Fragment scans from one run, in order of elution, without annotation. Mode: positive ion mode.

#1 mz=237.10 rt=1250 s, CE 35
219.0587 999
201.0840 278
191.1067 200
209.1400 128
176.9782 77
193.0095 76
183.0049 61
174.9285 55
195.1344 54
207.0400 39
172.9509 38
163.0103 32
130.8963 28
146.8453 24
124.9659 23
178.9911 22
170.8925 21

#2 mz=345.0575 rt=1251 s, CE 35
327.2343 999
335.8377 610
326.1289 515
285.3573 248
303.1448 127
264.0119 127
316.2192 110
308.3021 93
309.1505 87
299.3684 81
287.1919 80
234.2359 77
182.9536 75
255.2814 72
158.9376 59
267.2991 52
201.1001 47
225.2207 46
123.0575 44
257.1198 35
300.1951 35
142.8968 33
206.2492 32
313.0250 32
283.1619 30
247.7553 28
324.2781 27
281.2596 27
242.9097 22
291.1753 22

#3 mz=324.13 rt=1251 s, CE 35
268.1511 999
314.7046 56
306.0508 29
212.0807 28

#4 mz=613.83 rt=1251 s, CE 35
596.2660 999
452.3823 651
604.9954 449
564.5884 302
482.1831 270
555.8550 249
583.2393 237
595.2097 224
524.1816 223
488.0078 191
385.0599 185
433.1906 185
576.9860 184
515.1887 172
420.4553 157
439.7955 139
416.3586 125
302.2646 99
390.6830 95
450.8548 94

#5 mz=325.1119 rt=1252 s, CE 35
269.1636 999
268.1969 272
289.9252 232
308.2141 184
270.2065 95
272.0067 51
297.9746 42
236.1821 27
309.1035 25
286.0739 22

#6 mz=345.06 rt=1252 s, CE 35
326.1609 999
327.1296 718
299.1750 645
338.3539 261
335.7213 199
255.1557 186
308.9887 168
182.1325 160
285.1443 135
246.9645 134
279.0552 117
225.1122 114
298.3536 86
229.1790 84
267.1112 81
178.9885 78
281.3014 77
240.1469 74
251.2988 71
257.2260 71
152.0339 67
249.0234 63
303.2305 52
263.1859 49
254.0701 48
317.0577 31
200.9660 28
165.2071 24

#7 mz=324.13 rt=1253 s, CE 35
268.1278 999
212.1667 35
307.0948 21

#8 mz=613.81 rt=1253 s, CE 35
433.0175 999
595.2881 605
210.9997 546
586.9401 467
604.1318 444
596.6167 432
500.3304 363
345.1730 343
577.4647 328
443.1331 279
492.7108 216
450.5326 203
306.2205 183
260.0156 151
263.0961 150
597.5283 140
451.3801 108
285.0390 98
449.2576 88

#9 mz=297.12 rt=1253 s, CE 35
278.9886 999
243.1031 634
261.0249 483
207.0196 171
224.7737 155
251.0148 125
281.1661 99
288.0007 89
159.1025 77
236.9561 75
262.0858 50
269.0329 36
177.0917 33
267.2834 29
133.0414 29
159.9871 24
134.9831 24
291.0137 23
279.7885 23
193.1434 23
230.9141 22
263.7420 21

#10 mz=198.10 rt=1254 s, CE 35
179.9754 999
162.8617 320
180.9022 153
97.0351 52
107.0691 39
82.9987 32
170.1762 25
127.9047 25
167.9359 22
121.0989 22
152.1734 22

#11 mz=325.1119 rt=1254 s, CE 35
288.9993 999
268.1448 870
269.1805 422
306.9772 334
270.9216 270
258.7393 238
162.8524 149
288.2143 112
144.8398 92
252.8959 65
126.8992 61
246.9926 60
211.9996 46
216.8961 40
199.0022 36
134.9410 34
228.8875 28
222.7648 24

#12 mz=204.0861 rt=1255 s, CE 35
167.9902 999
143.9101 576
113.9857 569
185.9959 561
125.9632 368
156.0498 221
137.9794 214
145.0137 167
95.9627 150
186.9926 87
126.9857 82
149.9340 63
83.9283 50
162.0449 33
84.9334 29
173.8991 24
110.0058 22
162.9013 20

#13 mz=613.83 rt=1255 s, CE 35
595.4518 999
523.2100 972
550.5671 852
596.4406 768
397.0793 618
402.4910 574
450.7617 475
577.2598 472
514.3128 463
415.1895 416
433.1384 392
306.0048 306
586.4542 288
325.3113 197
565.7990 185
440.4796 152
386.4202 84
606.6727 72

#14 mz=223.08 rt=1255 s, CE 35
204.9176 999
176.9646 712
162.9084 211
186.9923 210
159.0054 83
194.9171 58
156.8794 53
180.9409 52
179.1189 43
168.9853 38
193.0785 37
96.9260 34
147.0934 27
138.9146 24
207.1572 22
160.9344 20

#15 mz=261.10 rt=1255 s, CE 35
243.0345 999
225.0084 280
214.9795 195
206.8189 74
233.2643 60
219.0178 47
181.0147 34
195.1405 30
137.0290 30
216.8337 28
189.1566 25
163.0754 25
213.1041 24
200.9429 23

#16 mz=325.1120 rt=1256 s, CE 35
268.1653 999
288.9725 252
269.1864 231
307.0382 115
271.0142 79
144.9427 31
162.9417 29
252.9527 26

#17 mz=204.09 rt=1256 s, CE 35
167.9400 999
113.9710 664
185.9945 651
143.9955 555
125.9330 404
156.0358 192
138.0202 160
95.8791 129
144.9842 113
187.0281 91
126.9921 86
83.9796 72
162.8873 62
162.0024 59
150.0331 51
84.9121 26
59.9028 23
96.9283 21

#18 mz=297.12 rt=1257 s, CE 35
279.1150 999
242.9524 635
260.9512 545
251.1158 176
225.0524 168
207.0808 124
281.1979 109
288.2709 64
239.1384 56
269.2793 44
201.1353 43
236.8352 41
235.2396 32
249.1308 31
158.9618 31
219.0954 26
253.0905 25
205.0527 24
111.0320 21
261.9220 21

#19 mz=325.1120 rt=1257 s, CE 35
269.1380 999
268.1678 161
290.0854 143
308.1153 139
270.2065 134
272.0567 53
259.9191 46
289.2783 45
296.1466 40
290.9436 37
213.1718 36
252.1776 28
309.1044 22
254.1102 22
215.0041 21
163.9391 20
286.0555 20

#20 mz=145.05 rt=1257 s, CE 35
126.9047 999
98.9871 158
84.8981 26

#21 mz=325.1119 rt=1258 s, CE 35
268.1736 999
269.2477 242
288.9110 230
307.0253 86
258.8832 50
271.0761 46
212.1076 40
162.8954 35

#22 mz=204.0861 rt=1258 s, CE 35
167.9180 999
113.9239 618
185.9904 599
143.9999 545
126.0053 502
95.9407 237
138.0047 230
156.0310 218
144.9441 160
126.8981 71
162.0713 67
97.0717 56
187.0720 55
84.0288 47
149.9596 38
84.9750 32
163.0067 31
174.0266 25

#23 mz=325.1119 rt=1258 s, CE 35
269.2074 999
289.8975 577
308.0930 557
268.2131 278
272.0320 99
270.2202 80
162.8702 57
309.3826 55
145.9649 52
223.2529 48
213.2374 42
254.2011 40
283.0066 38
230.0658 35
273.0756 34
290.9370 34
281.2175 32
259.8959 31
163.9579 31
294.9282 30
209.1170 27
214.8221 26
267.0909 26
229.1437 25
224.1291 22
265.8522 21
200.0694 20

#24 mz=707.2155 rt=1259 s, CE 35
365.3071 999
679.2631 253
544.5029 122
653.5978 118
668.8508 70
545.1354 63
576.5771 48
364.1552 30
553.2465 28

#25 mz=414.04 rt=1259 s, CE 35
395.1340 999
324.0776 928
396.2110 570
284.1652 120
294.1227 99
378.1004 73
404.3866 60
377.2316 60
386.0713 58
347.7090 46
353.9325 44
367.2777 42
384.1173 35
195.9596 33
365.9601 29
391.3287 29
339.2086 25
238.2066 25
296.0794 24
397.1222 22
259.8614 20

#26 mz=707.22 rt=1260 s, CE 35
365.1846 999
677.6133 118
522.4608 108
689.3899 83
670.6832 71
526.7962 55
653.2177 34
545.2173 28
617.3431 28
671.6390 28
628.8174 23

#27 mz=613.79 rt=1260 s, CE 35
416.1912 999
443.1455 914
518.4065 602
577.1973 461
523.9603 298
451.1221 272
567.0864 182
595.5077 167
398.2845 146
488.0756 138

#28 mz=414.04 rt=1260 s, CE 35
324.0620 999
395.2486 787
396.0987 756
293.9828 568
402.1067 189
377.6786 180
353.7888 145
404.9750 145
360.1395 119
349.3054 109
402.9152 104
349.9604 79
341.3054 53
170.9943 49
366.0795 48
305.9810 45
339.9343 37
383.9483 36
378.3094 35
327.3365 35
302.1394 30
245.7518 22

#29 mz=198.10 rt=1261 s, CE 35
179.9117 999
162.8840 383
180.9590 119
99.8614 35
82.9784 30
113.9825 26
120.9629 23
138.8903 20

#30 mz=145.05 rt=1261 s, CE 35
126.8600 999
98.9142 161
84.8808 23

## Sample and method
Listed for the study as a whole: food metagenome, blank sample
Acquired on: LTQ-FT (Thermo Fisher Scientific)
This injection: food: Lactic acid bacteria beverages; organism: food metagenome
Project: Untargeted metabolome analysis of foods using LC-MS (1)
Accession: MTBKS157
